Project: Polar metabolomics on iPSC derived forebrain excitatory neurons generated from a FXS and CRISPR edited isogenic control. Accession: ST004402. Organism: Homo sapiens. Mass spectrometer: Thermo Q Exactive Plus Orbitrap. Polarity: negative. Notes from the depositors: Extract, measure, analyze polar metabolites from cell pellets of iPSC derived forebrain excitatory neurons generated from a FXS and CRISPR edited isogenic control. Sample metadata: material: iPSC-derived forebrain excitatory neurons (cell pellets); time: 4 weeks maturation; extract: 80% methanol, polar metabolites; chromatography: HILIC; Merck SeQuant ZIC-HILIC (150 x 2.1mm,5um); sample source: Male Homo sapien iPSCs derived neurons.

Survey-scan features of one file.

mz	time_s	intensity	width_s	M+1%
280.132	349	4.8e4	4	-
256.084	349	4.8e4	7	-
265.120	349	4.1e4	3	-
500.172	349	3.8e4	20	-
245.103	349	3.5e4	4	-
226.093	349	3.2e4	4	-
257.240	349	3.1e4	6	-
117.019	351	1.7e5	7	-
140.985	351	1.4e5	14	-
237.061	351	3.8e4	3	-
335.068	352	6.9e4	15	-
132.093	352	6.8e4	10	-
158.081	352	5.6e4	50	-
236.973	354	6.6e4	7	-
126.904	354	5.0e4	11	-
513.146	354	4.5e4	29	-
128.071	355	1.1e5	35	-
167.107	355	5.8e4	26	-
735.269	355	4.7e4	10	-
72.008	355	4.2e4	46	-
237.114	355	4.0e4	5	-
118.050	356	1.8e5	14	-
185.046	356	1.0e5	16	-
149.054	356	9.2e4	22	-
226.109	356	8.4e4	3	-
757.254	356	7.5e4	9	-
215.056	356	7.2e4	35	-
211.097	356	6.6e4	91	-
189.089	356	5.8e4	6	-
199.081	356	5.2e4	6	-
124.039	356	5.1e4	14	-
245.115	356	4.7e4	3	-
273.111	356	4.4e4	7	-
519.154	356	4.2e4	20	-
419.043	356	3.7e4	9	-
96.044	356	3.6e4	7	-
248.079	356	3.4e4	6	-
299.126	356	3.3e4	4	-
236.094	356	3.3e4	10	-
256.095	356	3.3e4	3	-
225.078	356	3.3e4	3	-
241.072	356	3.2e4	12	-
297.111	356	3.2e4	3	-
448.180	357	1.7e5	33	-
654.197	357	1.2e5	7	23
429.119	357	9.9e4	9	15
106.980	358	2.4e5	48	-
149.082	358	5.7e4	25	-
181.051	358	5.7e4	27	-
127.014	358	3.4e4	6	-
130.081	359	9.6e4	13	-
299.066	359	7.9e4	15	-
489.035	359	6.1e4	8	24
449.183	359	3.9e4	33	-
142.065	359	3.7e4	9	-
280.095	359	3.5e4	9	-
257.079	359	3.4e4	17	-
126.019	361	1.1e5	20	-
120.995	361	5.4e4	84	-
676.179	361	3.9e4	12	23
485.146	361	3.9e4	12	28
463.164	362	2.0e5	9	20
116.049	362	1.1e5	14	-
144.029	362	9.1e4	16	-
127.075	362	3.4e4	9	-
187.072	364	1.2e5	17	-
140.071	364	9.4e4	36	-
180.077	364	8.1e4	12	-
429.154	364	7.5e4	10	25
137.054	364	6.2e4	16	-
121.059	364	5.8e4	12	-
72.992	364	5.0e4	20	-
241.120	364	4.3e4	6	-
199.098	364	4.3e4	25	-
139.061	364	4.1e4	10	-
174.055	364	3.9e4	19	-
141.030	364	3.7e4	10	-
225.064	364	2.3e5	13	-
221.067	364	3.2e4	16	-
117.020	365	1.9e5	9	-
207.545	365	1.5e5	19	-
104.024	365	1.0e5	16	-
127.050	365	1.0e5	23	-
117.045	365	8.7e4	49	-
265.057	365	8.4e4	13	7
115.050	365	6.9e4	36	-
123.030	365	6.2e4	22	-
84.019	365	6.0e4	25	-
137.071	365	5.9e4	14	-
112.050	365	5.7e4	25	-
141.066	365	5.6e4	45	-
406.127	365	5.2e4	9	15
136.014	365	5.2e4	32	-
164.065	365	4.7e4	9	-
214.109	365	4.6e4	10	-
176.065	365	4.5e4	10	-
414.171	365	4.5e4	14	-
126.030	365	4.2e4	20	-
151.070	365	4.0e4	14	-
121.003	365	3.9e4	6	-
216.052	365	3.8e4	14	-
124.014	365	3.6e4	7	-
186.066	365	3.6e4	7	-
259.040	365	3.6e4	4	-
377.048	365	3.3e4	10	-
168.077	365	3.2e4	9	-
252.089	365	3.2e4	14	-
221.104	365	3.2e4	7	-
100.998	365	3.1e4	10	-
144.045	367	1.1e5	29	-
158.060	367	9.4e4	23	-
84.044	367	6.7e4	17	-
108.044	367	6.5e4	84	-
104.034	367	5.3e4	14	-
185.154	367	3.8e4	9	-
231.023	368	1.2e5	12	-
93.044	368	9.1e4	23	-
267.066	368	8.2e4	33	-
156.066	368	4.4e4	19	-
158.126	368	4.3e4	20	-
132.867	368	3.7e4	10	-
331.029	368	3.6e4	12	-
124.990	369	1.3e5	14	-
438.080	369	1.1e5	19	21
149.071	369	4.1e4	12	-
203.067	369	3.7e4	12	-
90.932	369	3.7e4	32	-
219.175	369	3.2e4	6	-
215.023	371	4.2e4	10	-
220.084	374	5.7e4	4	-
460.062	374	4.7e4	17	-
192.077	374	3.6e4	7	-
141.020	374	3.4e4	7	-
182.056	377	5.2e4	29	-
115.002	377	4.7e4	23	-
71.012	377	3.4e4	16	-
116.927	378	1.8e5	87	-
117.020	378	1.3e5	10	-
155.045	378	1.1e5	20	-
96.044	378	4.6e4	35	-
215.068	378	4.3e4	39	-
214.109	378	4.3e4	6	-
109.003	378	3.5e4	10	-
136.039	378	3.3e4	9	-
221.068	378	3.2e4	4	-
268.925	378	3.2e4	30	-
194.905	381	8.2e4	43	-
127.075	381	4.8e4	38	-
243.062	381	3.3e4	16	-
228.932	383	1.2e5	35	-
199.037	383	5.9e4	12	-
170.072	383	4.9e4	16	-
94.037	383	4.2e4	39	-
107.060	383	3.5e4	19	-
163.039	383	3.3e4	6	-
222.915	384	4.4e4	16	-
262.908	384	3.3e4	17	-
334.897	384	3.3e4	22	-
156.942	385	6.0e4	35	-
117.020	387	1.1e5	6	-
74.992	387	6.9e4	51	-
122.966	387	6.7e4	43	-
312.012	387	4.5e4	34	-
115.003	387	4.5e4	16	-
178.073	387	3.7e4	9	-
103.039	387	3.6e4	12	-
149.082	387	3.6e4	9	-
154.946	388	2.2e5	75	-
162.959	388	1.7e5	41	-
180.957	388	4.7e4	26	-
119.975	388	4.7e4	16	-
180.041	388	3.9e4	10	-
189.089	388	3.6e4	17	-
207.088	388	3.6e4	6	-
170.101	388	3.5e4	6	-
217.084	388	3.2e4	6	-
129.018	390	8.1e4	72	-
151.025	390	7.1e4	19	-
191.019	390	3.6e4	22	-
116.065	391	3.9e4	6	-
140.977	393	4.0e4	26	-
290.037	393	3.6e4	13	-
171.102	394	7.9e4	116	-
201.049	394	6.1e4	13	-
156.063	394	5.5e4	17	-
174.030	394	5.0e4	9	-
173.056	394	4.2e4	12	-
237.871	394	3.6e4	4	-
269.249	394	3.3e4	71	-
152.995	396	6.5e4	14	-
123.901	396	4.1e4	16	-
221.104	396	4.1e4	14	-
174.061	396	4.0e4	9	-
289.071	396	3.4e4	10	-
158.126	396	3.3e4	12	-
116.066	397	1.0e5	7	-
122.054	397	5.2e4	22	-
192.077	397	4.9e4	22	-
144.066	397	4.2e4	9	-
80.010	397	3.5e4	17	-
